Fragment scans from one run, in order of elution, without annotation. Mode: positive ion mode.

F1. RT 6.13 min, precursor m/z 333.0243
143.944:8 145.942:8 171.938:100 172.941:5 173.081:11 173.936:95 174.940:6 188.965:7 190.963:6 243.098:19

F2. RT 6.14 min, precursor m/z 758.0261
270.145:15 338.103:25 350.102:100 351.105:15 367.129:61 393.108:27 538.061:15 540.060:15 756.029:33 758.028:69

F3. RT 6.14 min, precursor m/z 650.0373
229.119:100 230.117:20 241.119:48 242.115:59 258.109:26 258.142:20 259.141:64 619.035:30 648.038:31 650.040:54

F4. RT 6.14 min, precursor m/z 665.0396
231.099:13 243.098:100 244.101:13 255.098:11 260.125:14 431.057:33 432.060:7 433.056:32 633.016:12 635.018:7

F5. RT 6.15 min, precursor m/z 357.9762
143.944:9 145.942:9 160.086:9 171.938:93 173.936:100 245.114:9 249.849:19 251.847:39 253.845:17 262.141:16

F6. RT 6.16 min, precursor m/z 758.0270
270.145:14 338.103:23 350.103:100 351.105:15 366.121:15 367.129:56 393.108:27 538.061:14 756.029:32 758.029:58

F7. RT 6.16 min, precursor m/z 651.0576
229.119:100 230.120:14 241.119:43 242.115:22 258.144:19 259.141:26 429.077:16 431.075:14 619.035:27 651.057:23

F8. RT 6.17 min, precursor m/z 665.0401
231.098:14 243.098:100 244.101:11 255.098:10 260.125:15 431.057:32 432.059:7 433.055:32 633.016:13 635.017:7

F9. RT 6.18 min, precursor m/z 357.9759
145.942:9 160.086:9 171.938:99 173.936:100 245.114:10 249.849:19 251.847:37 253.845:16 259.093:11 262.140:17

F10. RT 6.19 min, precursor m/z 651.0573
229.119:100 230.120:13 241.119:41 242.116:17 258.145:16 259.141:19 429.077:13 431.076:13 619.034:28 651.058:21

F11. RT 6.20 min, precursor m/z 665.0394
231.098:13 243.098:100 244.101:12 255.098:9 260.125:15 431.057:35 432.060:7 433.055:32 633.016:14 635.020:7

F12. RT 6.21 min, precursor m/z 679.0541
215.092:19 242.090:17 242.114:37 245.114:26 257.114:100 274.140:37 445.073:25 447.071:24 677.057:29 679.056:64

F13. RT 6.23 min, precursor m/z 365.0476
171.938:100 173.936:93 188.965:9 190.963:8 213.076:10 243.098:10 255.098:7 272.124:8 317.009:13 318.009:7

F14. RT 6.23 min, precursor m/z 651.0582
229.119:100 230.119:15 241.119:32 242.115:29 258.145:17 259.141:27 619.035:23 648.036:16 649.031:19 651.055:19

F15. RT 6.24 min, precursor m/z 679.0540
215.092:19 242.090:17 242.114:36 245.114:25 257.114:100 274.140:38 445.073:25 447.071:24 677.057:29 679.056:65

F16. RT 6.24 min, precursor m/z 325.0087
129.060:9 143.944:8 145.941:8 171.938:100 172.074:14 173.936:97 229.119:11 242.090:23 242.114:10 257.114:21

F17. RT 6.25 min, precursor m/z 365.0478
171.938:100 173.936:93 188.965:8 190.963:8 213.076:9 243.098:9 251.847:9 272.124:7 317.010:14 318.009:7

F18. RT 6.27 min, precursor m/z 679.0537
215.092:19 242.090:18 242.114:37 245.114:27 257.114:100 274.140:38 445.072:26 447.070:23 677.057:30 679.055:69

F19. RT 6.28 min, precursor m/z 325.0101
129.060:10 145.942:8 171.938:100 172.073:19 173.936:94 188.965:9 242.090:28 242.114:13 257.114:27 274.141:9

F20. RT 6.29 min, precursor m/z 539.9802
138.066:4 150.066:20 162.066:9 167.092:4 171.939:9 173.936:6 179.092:100 180.094:7 537.983:14 539.981:27

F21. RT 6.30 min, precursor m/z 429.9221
94.028:4 102.054:16 117.078:6 171.939:15 173.936:13 249.849:3 251.847:6 253.846:4 427.925:42 429.923:100

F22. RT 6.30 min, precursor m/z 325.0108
129.060:9 143.944:8 145.941:8 171.938:100 172.073:14 173.936:95 229.119:8 242.090:19 242.113:11 257.114:19

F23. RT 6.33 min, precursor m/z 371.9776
171.938:82 173.081:40 173.936:78 231.098:20 243.098:100 244.101:16 249.849:35 251.847:69 253.845:35 260.125:18

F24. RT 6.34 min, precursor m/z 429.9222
102.055:18 117.078:5 171.938:10 173.937:9 242.116:3 249.849:3 251.847:7 253.845:3 427.926:39 429.923:100

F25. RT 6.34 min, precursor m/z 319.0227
96.055:5 122.072:5 143.943:10 145.941:11 148.086:5 160.086:6 171.939:90 172.941:5 173.936:100 174.939:6

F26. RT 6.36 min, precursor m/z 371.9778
171.939:89 173.082:40 173.936:86 231.099:22 243.098:100 249.849:41 251.847:83 253.845:41 260.125:16 280.873:15

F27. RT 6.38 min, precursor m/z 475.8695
102.055:24 117.078:7 130.086:2 171.939:2 472.878:3 473.873:89 475.871:100

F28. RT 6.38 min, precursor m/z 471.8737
102.055:37 117.078:13 130.086:4 171.939:2 173.937:2 261.861:2 263.860:2 335.882:1 342.778:3 471.875:100

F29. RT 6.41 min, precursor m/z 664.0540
230.114:16 242.114:65 254.114:15 258.133:17 259.141:100 260.143:12 430.073:23 432.071:22 662.059:31 664.057:68

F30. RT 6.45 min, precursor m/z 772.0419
338.103:21 350.103:100 351.105:15 366.121:15 367.129:63 393.109:26 538.061:16 540.060:17 770.047:28 772.044:63

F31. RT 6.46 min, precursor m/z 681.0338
257.114:14 320.146:17 337.173:24 363.152:21 491.078:9 493.076:9 508.105:19 510.104:22 679.038:45 681.035:100

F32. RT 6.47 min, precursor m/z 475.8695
102.055:26 117.078:8 130.086:3 171.939:3 173.937:2 472.879:3 473.873:91 475.871:100

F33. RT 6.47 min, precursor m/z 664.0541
230.114:16 242.114:67 254.114:15 258.133:17 259.141:100 260.143:13 430.073:24 432.071:22 662.058:30 664.057:66

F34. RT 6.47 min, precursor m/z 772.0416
338.102:21 350.102:100 351.105:16 366.121:15 367.129:61 393.109:26 538.061:17 540.059:17 770.046:28 772.044:61

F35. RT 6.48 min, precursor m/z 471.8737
102.055:40 117.078:9 130.086:5 171.939:7 173.937:9 251.847:2 263.860:2 342.777:3 469.415:2 471.875:100

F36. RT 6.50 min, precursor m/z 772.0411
338.103:20 350.102:100 351.105:16 366.121:15 367.129:60 393.108:27 538.061:18 540.059:17 770.047:27 772.045:62

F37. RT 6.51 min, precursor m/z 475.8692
102.055:18 117.078:5 171.939:37 173.937:35 251.847:4 390.071:6 391.072:11 392.069:5 473.874:93 475.872:100

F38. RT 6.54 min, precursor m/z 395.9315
160.085:12 171.938:14 173.936:14 223.852:9 249.849:56 251.847:100 253.845:40 262.140:14 293.182:8 319.162:8

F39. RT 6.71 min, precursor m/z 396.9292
160.085:9 171.939:21 173.937:17 217.109:10 223.852:9 245.114:9 249.849:49 251.847:100 253.845:46 319.162:10

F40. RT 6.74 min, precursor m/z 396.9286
160.086:10 171.938:17 173.936:16 217.108:9 223.852:9 245.114:9 249.849:53 251.847:100 253.845:46 319.162:11

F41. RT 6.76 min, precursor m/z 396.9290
160.086:9 171.939:15 173.936:16 217.108:11 223.853:8 245.114:10 249.849:52 251.847:100 253.845:47 319.162:10

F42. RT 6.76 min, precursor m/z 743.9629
230.114:20 242.114:55 254.114:11 258.133:15 259.140:100 260.143:14 430.073:12 432.071:13 741.967:36 743.965:36

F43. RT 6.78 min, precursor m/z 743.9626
230.114:20 242.114:55 254.115:12 258.133:16 259.141:100 260.143:15 430.073:13 432.071:14 741.966:34 743.965:36

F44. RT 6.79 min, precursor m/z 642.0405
174.065:27 191.092:29 205.108:23 217.108:66 219.087:100 232.108:20 234.087:53 608.025:33 610.017:83 612.006:95

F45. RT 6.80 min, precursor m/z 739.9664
230.114:20 242.114:51 254.115:10 258.134:14 259.141:100 260.143:11 271.141:6 430.073:16 432.071:8 739.969:16

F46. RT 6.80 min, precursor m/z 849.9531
338.103:29 350.103:100 351.105:17 366.121:16 367.129:79 393.109:24 538.062:14 540.060:11 847.957:12 849.957:42

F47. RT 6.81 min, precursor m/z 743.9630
230.114:20 242.114:52 254.114:12 258.133:16 259.141:100 260.143:16 430.072:12 432.071:13 741.967:34 743.965:37

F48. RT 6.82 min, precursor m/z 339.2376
70.065:11 112.086:17 129.113:5 171.938:20 173.102:8 173.936:16 339.238:100

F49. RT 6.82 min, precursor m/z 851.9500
338.102:32 350.102:100 351.104:18 366.120:18 367.129:73 368.131:14 393.108:20 540.060:12 849.955:38 851.953:40

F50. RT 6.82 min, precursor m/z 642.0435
174.065:26 191.092:32 205.108:23 217.108:66 219.087:100 234.087:53 608.026:27 610.016:75 611.019:19 612.005:90

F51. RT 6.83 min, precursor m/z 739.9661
230.114:20 242.114:52 254.114:12 258.133:14 259.141:100 260.143:10 271.141:5 430.073:19 432.071:9 739.969:18

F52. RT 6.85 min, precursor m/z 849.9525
338.102:29 350.102:100 351.104:14 366.121:16 367.129:73 393.108:26 538.061:18 540.059:12 847.957:12 849.955:38

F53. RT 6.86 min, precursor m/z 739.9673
213.088:6 230.114:18 242.114:54 254.115:12 258.133:14 259.141:100 260.143:14 430.073:20 432.070:10 739.968:17

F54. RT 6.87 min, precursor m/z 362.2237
143.944:3 146.096:9 171.939:19 173.937:18 200.143:15 214.158:14 215.166:12 228.174:5 251.846:4 362.224:100

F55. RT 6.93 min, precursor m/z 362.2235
146.096:10 171.939:28 173.937:24 200.143:15 214.160:12 215.166:12 228.175:6 251.848:6 362.224:100

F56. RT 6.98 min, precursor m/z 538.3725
171.939:16 173.937:13 520.365:13 521.367:4 538.374:100

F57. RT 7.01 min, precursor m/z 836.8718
215.092:17 242.114:30 245.114:45 257.114:100 258.116:13 274.140:73 275.142:12 286.141:12 834.877:22 836.875:34

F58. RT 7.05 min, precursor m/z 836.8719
215.093:15 242.114:24 245.114:38 257.114:100 258.117:14 274.140:70 275.142:11 524.982:10 834.875:17 836.874:33

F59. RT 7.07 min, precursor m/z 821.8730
230.114:22 242.114:42 254.114:9 258.133:14 259.141:100 260.143:13 271.141:6 509.982:8 819.877:12 821.875:23

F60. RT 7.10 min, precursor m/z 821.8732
230.114:23 242.114:43 254.115:9 258.133:15 259.141:100 260.144:13 271.141:5 509.982:9 819.876:15 821.876:22

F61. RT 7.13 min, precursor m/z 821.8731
230.114:21 242.114:42 243.117:5 254.114:10 258.133:13 259.141:100 260.143:15 509.981:10 819.877:16 821.875:23

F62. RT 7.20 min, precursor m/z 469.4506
112.050:5 126.021:4 171.939:41 173.937:40 467.435:18 469.452:100

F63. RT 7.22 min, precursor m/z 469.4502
112.051:6 171.939:39 173.937:38 251.848:4 467.436:22 469.452:100

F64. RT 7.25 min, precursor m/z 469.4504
112.051:7 171.939:55 173.937:47 251.848:5 467.436:25 469.452:100

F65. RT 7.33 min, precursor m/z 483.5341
171.939:100 173.937:90 199.089:6 200.965:25 202.963:26 241.106:5 242.114:8 258.133:19 371.194:6 431.062:7

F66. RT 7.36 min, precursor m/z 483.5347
159.957:6 171.939:100 172.942:6 173.937:99 200.965:25 202.963:28 242.114:8 258.134:20 259.138:6 371.195:6

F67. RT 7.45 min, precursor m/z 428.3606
72.080:5 140.142:8 143.945:6 145.942:7 171.939:97 172.941:6 173.936:100 174.940:7 188.965:5 229.119:6

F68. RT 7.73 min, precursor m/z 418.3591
122.070:8 143.943:9 145.941:7 148.086:11 157.108:10 171.938:99 173.937:100 229.118:7 403.343:29 404.345:7

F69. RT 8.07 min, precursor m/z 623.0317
171.939:33 173.937:24 393.970:28 413.977:28 455.989:21 475.994:26 477.990:39 540.006:77 558.017:32 623.032:100

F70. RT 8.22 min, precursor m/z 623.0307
171.939:25 173.937:23 393.971:25 413.978:18 415.973:20 475.995:21 477.990:34 540.005:84 558.014:27 623.032:100

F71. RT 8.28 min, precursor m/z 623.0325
171.939:22 331.954:18 393.970:28 413.977:19 455.988:19 475.995:24 477.990:32 540.006:71 558.017:30 623.033:100

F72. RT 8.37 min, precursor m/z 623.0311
171.938:23 173.936:19 393.970:37 413.976:19 455.988:28 475.993:27 477.989:39 540.006:84 558.016:35 623.032:100

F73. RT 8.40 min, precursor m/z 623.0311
171.938:23 173.936:18 393.970:33 413.977:20 455.988:25 475.993:21 477.989:32 540.006:73 558.018:29 623.033:100

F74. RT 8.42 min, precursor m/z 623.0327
171.939:19 173.936:17 393.971:30 415.972:17 455.985:20 475.995:26 477.990:37 540.007:76 558.017:30 623.033:100

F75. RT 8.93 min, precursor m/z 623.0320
331.953:15 351.960:13 393.969:30 413.977:24 455.987:22 475.994:24 477.989:40 540.005:73 558.016:28 623.032:100

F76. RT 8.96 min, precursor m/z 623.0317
331.954:17 393.971:39 413.977:20 415.972:13 455.986:20 475.994:28 477.990:43 540.007:83 558.017:31 623.033:100

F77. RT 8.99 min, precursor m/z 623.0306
171.938:14 331.952:16 393.970:32 413.976:19 455.986:21 475.994:24 477.990:37 540.006:72 558.017:25 623.033:100

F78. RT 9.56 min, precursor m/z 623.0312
331.954:17 393.969:34 413.976:17 415.971:13 455.986:26 475.994:23 477.989:45 540.006:70 558.019:30 623.032:100

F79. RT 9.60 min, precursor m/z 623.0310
331.954:20 393.970:42 413.976:23 415.972:21 455.987:31 475.995:29 477.988:45 540.007:94 558.018:32 623.034:100

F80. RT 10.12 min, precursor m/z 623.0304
331.954:16 393.970:26 413.977:19 415.972:20 455.987:24 475.993:20 477.989:44 540.006:76 558.016:29 623.032:100

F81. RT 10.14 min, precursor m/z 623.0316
331.954:20 393.970:35 413.978:23 415.974:15 455.988:24 475.993:33 477.990:40 540.006:89 558.018:32 623.034:100

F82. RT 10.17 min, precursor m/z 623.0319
331.953:20 393.971:36 413.977:20 415.973:18 455.986:31 475.994:34 477.989:38 540.007:85 558.016:29 623.033:100

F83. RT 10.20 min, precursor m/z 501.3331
86.096:15 104.107:88 146.981:12 445.269:100 501.334:32

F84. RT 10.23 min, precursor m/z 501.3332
86.096:14 104.107:85 146.981:9 445.270:100 501.334:39

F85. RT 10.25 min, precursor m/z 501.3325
86.096:17 104.107:100 445.269:96 501.333:34

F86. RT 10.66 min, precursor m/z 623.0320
331.953:16 393.970:33 413.977:18 415.971:18 455.989:20 475.993:34 477.991:39 540.007:79 558.017:36 623.033:100

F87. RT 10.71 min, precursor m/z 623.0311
331.955:19 393.971:36 413.977:20 415.972:21 455.987:27 475.993:33 477.991:34 540.007:96 558.016:43 623.033:100

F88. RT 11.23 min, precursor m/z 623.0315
331.953:20 393.971:31 413.977:18 415.972:19 455.986:24 475.994:31 477.989:36 540.006:91 558.018:25 623.033:100

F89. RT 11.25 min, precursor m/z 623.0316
331.953:21 393.971:39 413.977:21 415.971:20 455.987:26 475.992:30 477.989:44 540.005:88 558.015:30 623.032:100

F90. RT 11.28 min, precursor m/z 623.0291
331.953:20 393.970:37 413.977:19 415.973:17 455.988:30 475.993:32 477.989:39 540.007:73 558.017:31 623.032:100

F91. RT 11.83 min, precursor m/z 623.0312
331.953:18 393.971:29 413.976:16 415.973:15 455.986:27 475.993:29 477.990:39 540.006:75 558.017:31 623.033:100

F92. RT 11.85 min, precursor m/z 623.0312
351.959:13 393.971:31 413.977:14 415.973:16 455.989:20 475.994:22 477.990:36 540.006:70 558.015:25 623.033:100

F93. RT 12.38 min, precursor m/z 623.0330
331.954:16 393.969:36 413.976:21 415.973:17 455.987:20 475.994:22 477.989:41 540.006:75 558.018:28 623.032:100

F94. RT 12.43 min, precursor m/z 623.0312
331.956:17 393.971:36 415.974:22 455.988:24 475.995:26 477.989:34 540.006:84 541.010:16 558.018:30 623.032:100

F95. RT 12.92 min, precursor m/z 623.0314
184.073:18 331.954:21 393.971:49 413.978:23 455.988:27 475.994:36 477.990:43 540.006:100 558.016:38 623.032:85

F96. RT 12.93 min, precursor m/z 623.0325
184.073:21 331.955:24 393.971:39 413.977:26 455.988:25 475.993:27 477.990:49 540.007:87 558.017:36 623.033:100

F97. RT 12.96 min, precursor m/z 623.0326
184.074:16 331.954:18 393.971:35 413.979:19 455.988:27 475.993:31 477.990:43 540.007:80 558.017:34 623.032:100

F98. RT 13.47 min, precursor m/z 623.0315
331.953:18 351.961:15 393.970:37 413.977:18 455.987:23 475.992:32 477.990:34 540.007:87 558.017:38 623.033:100

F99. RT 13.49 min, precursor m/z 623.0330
331.954:20 393.970:33 413.977:27 415.972:16 455.987:25 475.994:30 477.989:41 540.007:79 558.016:32 623.031:100

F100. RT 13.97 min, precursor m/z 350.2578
239.236:69 313.273:100 314.278:27 331.283:26 350.258:91

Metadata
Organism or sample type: Agelas (sponge)
This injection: method: C18 reversed phase, positive ESI, Bruker ImpactII Qq-TOF; setting: Solomon Islands; extract: dichloromethane-methanol (1:1); material: frozen sponge tissue
Title: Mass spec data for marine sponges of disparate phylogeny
